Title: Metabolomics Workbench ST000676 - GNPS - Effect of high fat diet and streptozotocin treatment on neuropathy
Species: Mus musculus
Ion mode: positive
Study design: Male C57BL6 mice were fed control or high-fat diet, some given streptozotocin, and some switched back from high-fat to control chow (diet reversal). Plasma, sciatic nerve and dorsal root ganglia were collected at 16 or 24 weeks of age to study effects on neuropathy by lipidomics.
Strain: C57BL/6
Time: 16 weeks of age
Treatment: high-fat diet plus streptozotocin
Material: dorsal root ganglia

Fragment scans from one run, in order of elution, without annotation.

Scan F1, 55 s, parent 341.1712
121.0305, 7%; 149.0578, 38%; 152.0597, 7%; 165.0706, 12%; 184.1096, 9%; 188.1590, 5%; 191.1036, 9%; 204.1731, 8%; 212.1409, 8%; 214.9575, 10%; 219.1014, 57%; 228.0895, 9%; 281.2132, 19%; 285.2311, 11%; 296.8912, 7%; 324.1579, 5%; 324.2469, 11%; 341.1749, 100%

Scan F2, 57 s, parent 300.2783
58.0679, 17%; 123.1185, 2%; 140.1434, 18%; 171.1344, 1%; 209.1516, 6%; 235.1670, 6%; 259.1698, 2%; 261.1863, 2%; 263.7337, 7%; 265.2088, 2%; 265.2222, 1%; 275.2009, 3%; 283.1548, 1%; 283.1777, 1%; 283.1928, 1%; 283.2259, 3%; 283.2635, 1%; 300.2779, 100%

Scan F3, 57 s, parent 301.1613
58.0672, 100%; 59.0708, 17%; 140.1439, 79%; 141.1458, 27%; 180.9775, 23%; 209.1548, 27%; 210.1569, 10%; 235.1645, 26%; 236.1698, 22%; 245.0865, 13%; 263.7279, 10%; 264.2372, 27%; 275.1975, 12%; 284.2257, 10%

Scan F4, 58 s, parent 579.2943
301.1405, 100%; 579.2861, 42%

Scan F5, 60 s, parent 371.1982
59.0628, 84%; 178.1599, 14%; 234.1874, 13%; 268.2642, 48%; 371.1964, 100%

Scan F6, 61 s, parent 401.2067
59.0625, 33%; 88.1131, 26%; 89.1146, 11%; 120.0887, 2%; 175.1067, 3%; 214.9508, 6%; 258.9688, 2%; 296.9431, 4%; 296.9528, 5%; 319.1253, 4%; 335.1252, 2%; 340.9380, 4%; 341.0944, 8%; 355.2190, 3%; 383.3414, 10%; 401.2097, 100%

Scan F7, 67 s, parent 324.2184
149.0237, 43%; 149.0644, 3%; 181.0544, 3%; 195.0647, 5%; 205.0899, 18%; 223.1018, 3%; 223.1178, 4%; 253.1883, 3%; 271.2023, 3%; 279.1034, 3%; 279.1588, 33%; 289.1708, 4%; 289.2136, 13%; 306.2846, 3%; 307.1745, 7%; 307.2294, 13%; 307.2821, 3%; 324.2148, 100%

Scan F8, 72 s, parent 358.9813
59.0654, 3%; 88.0194, 3%; 116.0504, 18%; 140.1365, 1%; 211.9623, 12%; 222.2195, 1%; 257.9768, 8%; 284.2384, 4%; 285.2402, 6%; 286.2394, 1%; 298.9525, 1%; 301.1432, 12%; 309.2479, 1%; 324.1951, 6%; 342.0812, 4%; 342.1018, 24%; 342.2991, 2%; 358.9808, 100%

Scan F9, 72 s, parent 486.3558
88.1127, 31%; 299.1537, 1%; 399.2535, 4%; 427.2151, 1%; 427.2312, 2%; 451.3890, 2%; 469.3491, 2%; 486.3587, 100%

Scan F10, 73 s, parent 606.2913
88.1179, 1%; 162.9529, 1%; 367.2034, 3%; 496.1989, 2%; 509.3821, 1%; 509.4073, 4%; 526.4347, 14%; 546.2495, 1%; 546.3109, 2%; 547.2233, 29%; 606.2985, 100%

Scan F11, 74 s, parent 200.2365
54.9892, 7%; 98.9758, 100%; 140.0022, 25%; 158.9938, 9%; 159.0307, 9%; 200.2366, 76%

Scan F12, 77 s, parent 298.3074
149.0222, 2%; 150.0278, 3%; 151.0273, 5%; 196.9206, 2%; 250.2535, 5%; 256.9650, 4%; 262.2532, 5%; 270.2767, 3%; 280.2618, 46%; 281.1693, 3%; 281.2490, 5%; 298.3096, 100%

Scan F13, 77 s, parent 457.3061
59.0626, 63%; 88.1115, 15%; 123.0826, 14%; 198.9899, 14%; 229.1162, 5%; 399.2584, 13%; 399.3528, 100%; 439.2699, 7%; 440.2674, 7%

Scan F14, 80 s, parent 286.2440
59.0620, 2%; 157.0980, 2%; 183.1198, 2%; 184.1192, 3%; 185.1044, 2%; 185.1272, 7%; 228.1728, 2%; 230.2061, 3%; 233.1837, 2%; 245.0810, 1%; 251.1674, 2%; 251.1982, 5%; 255.1938, 2%; 256.1928, 2%; 268.3017, 5%; 269.2135, 6%; 269.2453, 12%; 286.2441, 100%

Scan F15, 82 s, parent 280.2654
121.0289, 5%; 149.0230, 100%; 150.0262, 100%; 205.0858, 7%; 206.0886, 19%

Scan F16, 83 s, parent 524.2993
265.2530, 5%; 339.2890, 100%; 352.2819, 4%; 352.2956, 4%; 419.2525, 10%; 463.2256, 5%; 481.2332, 17%; 506.2914, 19%

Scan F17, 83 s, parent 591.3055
133.0868, 6%; 247.2110, 5%; 248.2050, 6%; 291.2365, 11%; 292.2336, 10%; 313.2152, 6%; 447.2655, 8%; 448.2513, 9%; 574.4080, 100%; 591.3035, 51%

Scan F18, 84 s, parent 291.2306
81.0686, 4%; 85.0646, 14%; 113.0618, 3%; 115.0587, 5%; 133.0704, 4%; 133.0956, 6%; 135.1109, 11%; 161.1345, 6%; 163.1114, 6%; 163.1564, 17%; 171.1107, 4%; 198.1256, 5%; 207.0956, 5%; 238.0213, 10%; 250.2195, 5%; 255.2069, 27%; 273.2253, 33%; 291.2327, 100%

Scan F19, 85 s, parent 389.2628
59.0642, 11%; 89.1144, 9%; 111.0566, 8%; 111.0949, 10%; 149.0432, 10%; 149.0548, 11%; 207.0326, 77%; 213.1329, 10%; 223.0640, 100%; 266.9995, 10%; 281.0514, 75%; 297.0878, 19%; 328.9746, 14%; 345.0222, 10%; 355.0746, 22%; 372.2271, 17%; 372.3315, 20%; 389.2576, 93%

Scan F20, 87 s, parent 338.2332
59.0629, 100%; 60.0658, 25%; 60.0851, 28%; 127.0888, 5%; 149.0249, 8%; 233.1512, 5%; 255.1513, 8%; 256.9667, 4%; 267.2012, 6%; 279.0919, 6%; 279.1573, 8%; 280.0949, 6%; 280.1736, 6%; 303.2284, 7%; 320.2559, 11%; 321.2570, 6%

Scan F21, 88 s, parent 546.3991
89.0623, 1%; 133.0853, 2%; 165.0912, 2%; 177.1139, 2%; 184.0728, 18%; 209.1175, 2%; 247.2055, 2%; 291.2312, 5%; 335.2589, 2%; 403.2351, 7%; 528.3409, 1%; 529.3735, 26%; 546.3981, 100%

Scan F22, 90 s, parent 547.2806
59.0641, 12%; 89.0589, 3%; 165.0904, 4%; 184.0715, 26%; 185.0822, 4%; 209.1189, 4%; 248.2074, 4%; 291.2277, 3%; 292.2370, 6%; 403.2286, 8%; 404.2358, 9%; 529.3403, 4%; 529.3795, 4%; 530.3757, 53%; 530.4199, 2%; 547.2808, 100%

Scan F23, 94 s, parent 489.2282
59.0617, 5%; 105.0687, 1%; 105.0741, 4%; 163.1126, 4%; 203.0947, 2%; 211.1536, 3%; 295.1793, 4%; 357.2868, 11%; 357.3088, 4%; 384.9650, 5%; 429.1313, 1%; 429.2468, 20%; 489.2233, 100%

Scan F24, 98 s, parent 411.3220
59.0621, 48%; 149.0546, 8%; 149.0615, 10%; 164.0173, 6%; 191.1022, 9%; 261.0379, 16%; 271.1677, 11%; 293.1837, 8%; 293.1957, 6%; 301.1446, 8%; 351.2187, 100%; 393.3237, 13%; 394.2845, 6%; 394.3517, 6%

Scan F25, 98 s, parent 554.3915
184.0745, 11%; 478.3284, 6%; 496.3409, 100%; 554.3917, 11%

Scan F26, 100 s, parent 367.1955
59.0632, 1%; 88.1123, 20%; 89.1162, 7%; 119.0188, 1%; 145.0324, 1%; 191.0360, 1%; 219.0646, 1%; 231.0688, 1%; 279.0893, 1%; 322.3197, 1%; 349.3039, 1%; 367.1944, 100%

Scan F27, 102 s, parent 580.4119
184.0730, 28%; 301.1407, 27%; 302.1436, 25%; 522.3525, 100%

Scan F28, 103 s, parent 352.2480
59.0611, 5%; 74.0981, 80%; 88.1163, 4%; 128.0514, 4%; 165.1097, 8%; 293.1802, 33%; 311.1521, 4%; 335.2707, 7%; 335.3046, 18%; 352.2429, 100%

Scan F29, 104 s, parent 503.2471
105.0703, 14%; 119.0844, 20%; 120.9650, 16%; 164.0102, 23%; 165.0101, 7%; 225.0944, 5%; 339.2834, 6%; 340.2947, 80%; 362.2809, 11%; 383.1841, 5%; 405.3466, 5%; 406.3636, 33%; 423.3896, 11%; 444.2989, 5%; 459.2510, 25%; 460.2560, 100%; 486.3404, 16%; 501.7239, 6%

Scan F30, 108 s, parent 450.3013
59.0630, 4%; 85.0266, 2%; 88.1154, 2%; 98.9872, 1%; 173.0193, 1%; 201.1577, 1%; 278.2822, 12%; 296.2951, 8%; 296.3157, 2%; 331.2156, 1%; 349.2033, 1%; 376.2572, 1%; 391.2813, 2%; 409.2089, 4%; 432.2781, 6%; 433.2837, 1%; 433.2955, 1%; 450.2998, 100%

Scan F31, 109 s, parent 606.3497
147.0482, 8%; 184.0724, 9%; 191.0744, 5%; 221.0814, 4%; 282.2737, 4%; 301.1562, 7%; 311.2972, 15%; 328.3503, 4%; 409.2305, 10%; 457.2061, 22%; 463.2280, 6%; 503.2211, 6%; 518.2580, 24%; 524.2662, 6%; 532.3338, 4%; 546.2526, 63%; 548.3664, 25%; 606.3513, 100%

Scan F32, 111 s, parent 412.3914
59.0617, 31%; 102.1243, 2%; 395.0973, 3%; 395.3077, 11%; 412.3884, 100%

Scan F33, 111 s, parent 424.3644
89.0589, 5%; 133.0853, 8%; 155.0092, 16%; 239.1504, 10%; 407.2546, 54%; 407.3334, 83%; 424.3601, 100%

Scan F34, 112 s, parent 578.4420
252.2717, 5%; 264.2663, 4%; 279.1006, 4%; 282.2806, 100%; 300.2880, 64%; 457.2056, 76%; 518.2550, 61%; 578.4388, 55%

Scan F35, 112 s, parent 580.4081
184.0730, 9%; 301.1419, 28%; 302.1456, 26%; 522.3503, 100%; 580.4090, 13%

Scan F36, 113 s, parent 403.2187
283.2542, 5%; 283.2690, 4%; 284.2654, 29%; 343.1927, 100%; 344.1920, 7%

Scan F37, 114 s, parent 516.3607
104.1055, 2%; 228.2711, 1%; 277.2721, 2%; 301.1437, 2%; 327.2897, 10%; 333.2960, 2%; 413.2610, 3%; 457.2937, 25%; 516.3631, 100%

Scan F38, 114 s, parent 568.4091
184.0728, 18%; 492.3487, 4%; 510.3559, 100%; 568.4088, 14%

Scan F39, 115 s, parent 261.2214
98.9755, 15%; 107.0505, 49%; 135.0812, 100%; 160.0051, 4%; 163.1108, 43%; 177.1255, 14%; 191.1449, 26%

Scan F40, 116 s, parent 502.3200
133.1024, 9%; 189.1120, 5%; 337.2012, 4%; 339.2867, 12%; 441.2372, 21%; 443.2556, 22%; 459.2453, 100%; 485.2913, 37%

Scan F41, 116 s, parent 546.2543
136.9364, 1%; 161.9671, 3%; 179.9798, 3%; 268.2691, 3%; 268.2995, 2%; 291.2227, 1%; 321.2084, 2%; 335.2651, 2%; 444.2141, 1%; 457.2050, 8%; 487.2683, 4%; 500.2389, 1%; 503.1960, 2%; 503.2262, 10%; 518.2593, 7%; 529.3623, 1%; 529.3777, 4%; 546.2549, 100%

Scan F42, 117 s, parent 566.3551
59.0623, 6%; 184.0729, 1%; 367.2869, 20%; 392.2938, 1%; 484.1987, 2%; 506.2612, 1%; 508.3066, 20%; 508.3492, 2%; 548.2822, 1%; 548.2971, 2%; 548.3466, 2%; 566.3569, 100%

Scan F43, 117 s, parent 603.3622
301.1342, 24%; 301.1472, 21%; 325.2103, 100%; 325.2296, 42%; 325.2821, 5%; 417.2977, 8%; 532.3312, 16%; 542.2015, 6%; 603.3606, 62%

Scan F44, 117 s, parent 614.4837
89.0617, 1%; 104.1083, 2%; 133.0857, 4%; 177.1111, 2%; 302.3068, 2%; 336.1284, 2%; 415.2537, 19%; 451.2167, 7%; 473.2620, 13%; 532.3389, 29%; 554.3032, 1%; 554.3349, 2%; 597.4586, 3%; 614.4791, 100%

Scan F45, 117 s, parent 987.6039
339.2833, 3%; 339.3006, 2%; 367.2921, 16%; 462.2946, 5%; 480.3090, 34%; 508.2991, 17%; 510.3481, 3%; 532.3366, 10%; 532.3589, 2%; 548.3112, 2%; 824.4185, 2%; 927.4904, 6%; 927.5190, 7%; 987.6081, 100%

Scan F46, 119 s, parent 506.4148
228.2690, 100%; 365.3071, 35%; 506.4117, 12%

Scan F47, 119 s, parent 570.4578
184.0735, 7%; 371.2304, 13%; 494.3530, 5%; 511.2776, 7%; 511.3595, 19%; 512.3634, 100%; 540.3203, 7%

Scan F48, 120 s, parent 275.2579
69.0724, 20%; 86.1012, 15%; 113.9491, 14%; 118.9202, 15%; 121.0290, 57%; 135.0788, 13%; 149.0585, 100%; 154.9787, 29%; 159.0806, 24%; 162.9446, 13%; 184.0699, 23%; 191.1020, 51%; 201.1294, 14%; 219.1340, 23%; 240.0953, 17%; 256.9502, 14%; 256.9702, 23%; 257.2053, 14%

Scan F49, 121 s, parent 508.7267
367.2854, 100%; 368.2858, 6%

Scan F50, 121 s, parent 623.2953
104.1075, 10%; 328.0797, 1%; 404.1475, 2%; 492.3431, 9%; 492.3784, 2%; 504.2058, 4%; 507.2427, 4%; 507.2627, 15%; 510.3412, 2%; 510.3683, 3%; 563.2612, 5%; 563.2894, 9%; 563.3038, 4%; 565.3739, 1%; 605.2984, 2%; 623.3044, 100%

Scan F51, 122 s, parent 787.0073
473.2694, 27%; 532.3406, 100%; 533.3475, 4%

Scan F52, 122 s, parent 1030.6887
184.0644, 1%; 473.2589, 1%; 492.3533, 1%; 510.3382, 1%; 510.3643, 3%; 511.3812, 1%; 532.3239, 1%; 532.3445, 2%; 776.0143, 1%; 938.5895, 1%; 1019.7042, 12%; 1020.7124, 1%; 1025.7307, 1%; 1027.3813, 1%; 1027.8790, 1%; 1030.6897, 100%

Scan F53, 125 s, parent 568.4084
184.0731, 11%; 492.3446, 7%; 510.3560, 100%; 568.4091, 15%

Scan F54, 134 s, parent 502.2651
161.9643, 2%; 359.2084, 2%; 439.8195, 2%; 441.2104, 35%; 459.2380, 3%; 485.3431, 6%; 502.2701, 100%

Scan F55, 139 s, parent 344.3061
98.9851, 5%; 174.9907, 5%; 215.0244, 5%; 251.0049, 7%; 268.2983, 11%; 327.0101, 10%; 327.0785, 100%; 327.1930, 6%; 327.2744, 6%; 344.3084, 80%

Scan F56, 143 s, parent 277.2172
59.0630, 1%; 98.9771, 4%; 123.0409, 4%; 133.0675, 5%; 135.0797, 5%; 147.0779, 1%; 151.0750, 5%; 156.9319, 2%; 157.0161, 9%; 158.0126, 8%; 159.0832, 1%; 165.0932, 11%; 175.1180, 3%; 195.1388, 2%; 217.0408, 2%; 221.1169, 3%; 236.1130, 2%; 277.2195, 100%

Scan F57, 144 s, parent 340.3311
59.0630, 55%; 123.0856, 3%; 282.2765, 46%; 322.2100, 5%; 322.2681, 3%; 323.1982, 3%; 323.3001, 6%; 340.3344, 100%

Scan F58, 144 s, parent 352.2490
59.0652, 8%; 74.0990, 100%; 261.2154, 7%; 279.0952, 14%; 335.2845, 15%; 335.3000, 11%

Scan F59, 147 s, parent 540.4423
89.0614, 4%; 133.0858, 8%; 177.1121, 5%; 239.1416, 1%; 283.1747, 2%; 301.1373, 1%; 327.2011, 27%; 480.2005, 9%; 480.2988, 2%; 482.3510, 2%; 523.1821, 1%; 523.4210, 13%; 540.4485, 100%

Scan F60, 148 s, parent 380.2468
102.1284, 96%; 149.0240, 9%; 193.1434, 6%; 193.1542, 9%; 222.1473, 9%; 233.0779, 6%; 238.1408, 6%; 251.0413, 18%; 251.0898, 7%; 321.2127, 100%; 322.2204, 7%; 339.1943, 7%; 345.1611, 5%; 345.2067, 5%; 362.3073, 6%; 363.2529, 6%; 363.3164, 7%; 380.2478, 22%

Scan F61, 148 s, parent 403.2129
321.2112, 58%; 343.1999, 13%; 362.2424, 4%; 403.2151, 100%

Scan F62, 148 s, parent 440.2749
321.2121, 100%; 322.2155, 13%; 380.2465, 59%; 382.3333, 11%; 440.2716, 7%

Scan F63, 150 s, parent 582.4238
184.0741, 7%; 300.2888, 6%; 327.0759, 4%; 327.2272, 11%; 506.3647, 4%; 522.2721, 4%; 524.3736, 100%; 582.4292, 20%

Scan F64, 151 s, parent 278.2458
57.0734, 2%; 97.0639, 2%; 98.9762, 5%; 125.0604, 1%; 149.0228, 36%; 158.0126, 13%; 158.0304, 2%; 201.0520, 2%; 205.0801, 2%; 205.0904, 5%; 236.1959, 3%; 243.1112, 2%; 243.1242, 3%; 243.1593, 2%; 261.2365, 3%; 278.2458, 100%

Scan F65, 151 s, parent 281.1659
121.0284, 5%; 122.0306, 4%; 149.0233, 60%; 150.0263, 86%; 151.0280, 100%; 205.0877, 5%; 206.0881, 9%; 207.0918, 17%; 281.1656, 26%

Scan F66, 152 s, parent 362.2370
277.2079, 5%; 295.2185, 5%; 309.2453, 12%; 321.2093, 100%; 327.2555, 8%; 345.2575, 12%; 345.2780, 6%

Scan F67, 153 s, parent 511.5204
59.0615, 8%; 104.1075, 13%; 105.1111, 5%; 184.0754, 42%; 185.0761, 18%; 256.2620, 100%; 258.1035, 6%; 270.2725, 11%; 293.1916, 5%; 301.1355, 9%; 325.2165, 11%; 370.3044, 28%; 429.2438, 6%; 451.2350, 6%; 476.2158, 13%; 476.2440, 10%; 493.3432, 27%; 494.2291, 21%

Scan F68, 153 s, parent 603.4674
321.2076, 100%; 348.2813, 11%; 505.3042, 6%; 542.2096, 32%; 542.2492, 27%; 543.2702, 10%; 567.3310, 17%; 568.4140, 14%

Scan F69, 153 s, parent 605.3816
301.1381, 34%; 301.1535, 24%; 326.3114, 20%; 327.2295, 100%; 544.1934, 19%; 545.1009, 10%; 561.2456, 13%; 588.3420, 13%; 605.3902, 97%

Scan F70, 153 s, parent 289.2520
88.1115, 4%; 107.0486, 34%; 135.0796, 67%; 149.0932, 4%; 161.1176, 5%; 163.1120, 100%; 205.1626, 18%

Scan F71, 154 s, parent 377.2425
59.0607, 2%; 81.0674, 2%; 98.9730, 4%; 167.0303, 2%; 217.0517, 6%; 256.9620, 46%; 261.0328, 4%; 261.0454, 9%; 317.0163, 6%; 334.1693, 3%; 336.1906, 9%; 342.2587, 2%; 377.2445, 100%

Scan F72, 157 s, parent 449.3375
59.0633, 35%; 88.1115, 2%; 171.1466, 2%; 301.1455, 2%; 350.3311, 1%; 389.1177, 2%; 389.2639, 3%; 391.3524, 2%; 414.3547, 4%; 431.3108, 6%; 431.3766, 3%; 449.3374, 100%

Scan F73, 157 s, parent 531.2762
59.0621, 2%; 119.0856, 32%; 133.0646, 8%; 237.1657, 2%; 261.1125, 3%; 307.1139, 4%; 367.3264, 4%; 368.3225, 7%; 397.1930, 6%; 410.8571, 2%; 411.1750, 9%; 427.1926, 2%; 469.0096, 2%; 471.0744, 6%; 471.2438, 2%; 487.2393, 3%; 488.2801, 16%; 531.2769, 100%

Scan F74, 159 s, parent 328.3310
59.0632, 50%; 270.2827, 11%; 280.3015, 6%; 292.2977, 8%; 310.3104, 100%; 311.2300, 6%; 311.2938, 15%; 328.3290, 83%
